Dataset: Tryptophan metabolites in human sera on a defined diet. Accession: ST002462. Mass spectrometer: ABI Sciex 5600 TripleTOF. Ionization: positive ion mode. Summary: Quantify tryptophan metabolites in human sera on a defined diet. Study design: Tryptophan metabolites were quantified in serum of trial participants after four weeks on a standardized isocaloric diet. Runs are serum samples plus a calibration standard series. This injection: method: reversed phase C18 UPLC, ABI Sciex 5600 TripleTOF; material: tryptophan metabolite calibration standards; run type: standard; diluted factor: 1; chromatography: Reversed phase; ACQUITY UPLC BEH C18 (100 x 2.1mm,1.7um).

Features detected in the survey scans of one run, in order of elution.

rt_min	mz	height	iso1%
4.76	197.108	1.7e2	-
4.76	119.967	1.7e2	-
4.76	133.043	1.7e2	-
4.76	355.115	1.7e2	-
4.76	244.990	1.7e2	-
4.76	136.089	1.6e2	-
4.76	223.092	1.5e2	-
4.76	147.127	1.5e2	-
4.76	223.192	1.5e2	-
4.76	135.094	1.4e2	-
4.76	195.123	1.4e2	-
4.76	131.131	1.3e2	-
4.76	155.018	1.3e2	-
4.76	150.092	1.3e2	-
4.76	143.096	1.2e2	-
4.76	189.149	1.2e2	-
4.76	188.076	1.2e2	-
4.76	225.148	1.1e2	-
4.76	139.053	1.1e2	-
4.76	170.099	1.0e2	-
4.76	198.099	1.0e2	-
4.76	87.051	1.0e2	-
4.76	122.092	9.3e1	-
4.76	184.981	9.1e1	-
4.76	125.108	9.0e1	-
4.76	184.154	8.4e1	-
4.76	351.349	8.3e1	-
4.76	86.948	7.5e1	-
4.76	138.109	7.3e1	-
4.76	157.113	7.2e1	-
4.76	175.057	7.1e1	-
4.76	370.881	6.9e1	-
4.76	132.015	6.6e1	-
4.76	219.133	6.6e1	-
4.76	81.041	6.4e1	-
4.79	68.998	8.7e1	-
4.79	81.059	7.3e1	-
4.79	74.065	7.1e1	-
4.79	198.138	6.5e1	-
4.79	71.054	4.7e1	-
4.79	85.035	4.6e1	-
4.83	259.923	1.6e2	-
4.83	144.977	1.6e2	-
4.83	235.123	1.3e2	-
4.83	153.143	1.1e2	-
4.83	135.057	1.1e2	-
4.83	139.092	1.1e2	-
4.83	229.242	8.8e1	-
4.83	223.157	7.9e1	-
4.87	224.094	7.0e1	-
4.87	70.070	5.3e1	-
4.87	60.085	3.6e1	-
4.91	146.948	2.0e2	-
4.91	148.949	1.8e2	-
4.91	116.938	1.8e2	-
4.91	373.150	1.8e2	-
4.91	176.993	1.8e2	-
4.91	179.127	1.7e2	-
4.91	192.161	1.7e2	-
4.91	172.120	1.7e2	-
4.91	211.168	1.6e2	-
4.91	358.250	1.6e2	-
4.91	202.130	1.5e2	-
4.91	185.948	1.3e2	-
4.91	207.198	1.2e2	-
4.91	123.128	1.2e2	-
4.91	197.102	1.2e2	-
4.91	100.120	1.2e2	-
4.91	156.120	1.2e2	-
4.91	234.889	1.1e2	-
4.91	158.481	1.1e2	-
4.91	158.135	9.8e1	-
4.91	130.021	9.6e1	-
4.91	247.920	9.5e1	-
4.91	128.045	9.0e1	-
4.91	162.989	8.9e1	-
4.91	143.005	8.9e1	-
4.91	160.970	5.9e1	-
4.99	97.961	1.9e2	-
4.99	142.101	1.4e2	-
4.99	186.006	1.2e2	-
4.99	237.966	1.1e2	-
4.99	152.086	1.1e2	-
4.99	121.076	1.1e2	-
4.99	223.087	7.5e1	-
5.02	87.931	5.1e1	-
5.06	218.891	1.9e2	-
5.06	210.960	1.7e2	-
5.06	158.020	1.6e2	-
5.06	182.101	1.2e2	-
5.06	174.098	1.2e2	-
5.06	150.043	8.9e1	-
5.06	200.096	8.3e1	-
5.06	183.123	7.6e1	-
5.10	61.012	1.4e2	-
5.10	85.001	1.1e2	-
5.10	56.945	6.3e1	-
5.14	127.972	2.2e2	-
5.14	225.939	1.8e2	-
5.14	198.097	1.7e2	-
5.14	130.573	1.4e2	-
5.14	115.097	1.1e2	-
5.14	242.285	9.2e1	-
5.14	151.126	9.1e1	-
5.14	85.036	8.2e1	-
5.14	278.945	7.4e1	-
5.14	137.978	7.0e1	-
5.14	188.113	6.5e1	-
5.18	187.081	1.6e2	-
5.18	371.363	9.2e1	-
5.18	163.092	7.6e1	-
5.18	119.098	7.0e1	-
5.18	354.364	6.5e1	-
5.18	230.920	5.7e1	-
5.18	185.209	4.5e1	-
5.22	125.998	1.3e2	-
5.22	109.085	9.2e1	-
5.22	177.003	8.1e1	-
5.22	189.957	7.8e1	-
5.22	111.127	5.6e1	-
5.22	112.051	3.6e1	-
5.25	172.012	1.7e2	-
5.25	160.982	1.4e2	-
5.25	83.056	1.3e2	-
5.25	102.022	1.1e2	-
5.25	79.006	9.4e1	-
5.25	174.131	8.4e1	-
5.25	260.969	7.7e1	-
5.25	242.918	7.5e1	-
5.25	199.133	6.8e1	-
5.25	72.086	6.5e1	-
5.25	235.233	5.1e1	-
5.29	220.206	2.2e2	-
5.29	341.135	2.2e2	-
5.29	102.964	1.9e2	-
5.29	183.126	1.8e2	-
5.29	227.164	1.8e2	-
5.29	93.076	1.7e2	-
5.29	237.966	1.7e2	-
5.29	218.952	1.6e2	-
5.29	141.109	1.6e2	-
5.29	205.183	1.6e2	-
5.29	151.090	1.6e2	-
5.29	215.999	1.6e2	-
5.29	211.124	1.5e2	-
5.29	132.976	1.5e2	-
5.29	104.963	1.5e2	-
5.29	165.109	1.4e2	-
5.29	185.114	1.3e2	-
5.29	253.209	1.3e2	-
5.29	169.104	1.2e2	-
5.29	131.944	1.2e2	-
5.29	111.090	1.1e2	-
5.29	101.069	1.1e2	-
5.29	223.196	9.5e1	-
5.29	86.948	9.4e1	-
5.29	135.008	8.6e1	-
5.29	171.166	8.3e1	-
5.29	327.121	7.7e1	-
5.29	189.887	7.3e1	-
5.29	135.130	6.8e1	-
5.29	185.985	6.5e1	-
5.29	114.066	5.9e1	-
5.29	95.980	5.3e1	-
5.37	181.951	1.7e2	-
5.37	176.995	1.2e2	-
5.37	137.078	1.1e2	-
5.37	392.337	1.0e2	-
5.37	148.991	7.8e1	-
5.37	197.982	7.5e1	-
5.37	336.171	6.5e1	-
5.37	176.032	6.4e1	-
5.37	113.143	5.7e1	-
5.37	226.984	5.1e1	-
5.37	185.174	4.8e1	-
5.41	140.977	9.8e1	-
5.41	193.939	9.3e1	-
5.41	258.128	8.9e1	-
5.41	177.073	8.0e1	-
5.41	155.123	6.7e1	-
5.41	147.966	6.4e1	-
5.41	181.143	5.5e1	-
5.41	267.020	5.5e1	-
5.45	172.114	1.3e2	-
5.45	167.093	1.3e2	-
5.45	367.348	1.1e2	-
5.45	178.142	1.1e2	-
5.45	384.349	9.8e1	-
5.45	276.943	9.3e1	-
5.45	253.939	8.9e1	-
5.45	192.159	8.5e1	-
5.45	213.947	8.2e1	-
5.45	191.126	6.2e1	-
5.48	234.119	1.1e2	-
5.48	158.133	7.3e1	-
5.56	383.343	1.7e2	-
5.56	181.106	1.0e2	-
5.56	199.120	9.7e1	-
5.56	185.136	9.1e1	-
5.56	207.198	8.6e1	-
